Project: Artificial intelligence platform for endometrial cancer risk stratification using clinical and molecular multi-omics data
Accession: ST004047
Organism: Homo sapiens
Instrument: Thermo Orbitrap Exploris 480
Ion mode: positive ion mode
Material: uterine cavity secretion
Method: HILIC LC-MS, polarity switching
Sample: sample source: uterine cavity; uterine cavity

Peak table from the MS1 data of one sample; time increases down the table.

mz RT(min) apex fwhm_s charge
645.499 9.98 6.3e5 4 -
162.113 10.00 2.6e6 7 1
204.123 10.00 6.5e5 5 -
132.077 10.01 1.4e6 7 -
252.171 10.03 7.2e5 48 -
688.520 10.05 1.6e6 5 -
644.494 10.05 1.5e6 5 -
732.546 10.05 1.4e6 5 -
556.442 10.05 1.3e6 5 -
776.572 10.05 1.2e6 5 -
820.599 10.05 9.8e5 5 -
304.300 10.06 2.0e6 5 1
584.473 10.08 5.9e5 10 -
83.060 10.10 1.2e6 33 1
74.097 10.12 2.0e6 10 -
74.096 10.31 2.7e6 8 -
74.096 10.38 3.2e6 4 -
74.096 10.63 6.0e6 17 -
102.128 10.75 1.4e6 4 -
128.954 10.78 6.0e5 17 -
144.927 10.82 7.7e5 15 -
160.901 10.83 6.5e5 25 -
102.128 10.91 3.1e6 10 -
102.128 11.05 3.4e6 7 -
84.081 11.05 8.9e5 54 -
114.066 11.05 6.2e5 12 -
83.061 11.10 5.6e5 3 -
102.128 11.12 3.5e6 3 -
102.128 11.18 3.7e6 4 -
102.128 11.24 4.0e6 3 -
102.128 11.30 4.0e6 6 -
83.061 11.30 6.0e5 12 -
114.066 11.31 6.5e5 15 -
102.128 11.44 4.2e6 4 -
114.066 11.49 6.0e5 12 -
83.061 11.56 5.5e5 7 -
102.128 11.66 4.8e6 13 -
136.062 11.66 4.0e6 33 -
114.066 11.75 5.9e5 3 -
136.062 11.79 4.3e6 8 -
102.128 11.82 5.1e6 10 -
99.055 11.92 5.6e5 5 -
102.128 11.93 5.2e6 9 -
136.062 11.95 5.2e6 9 -
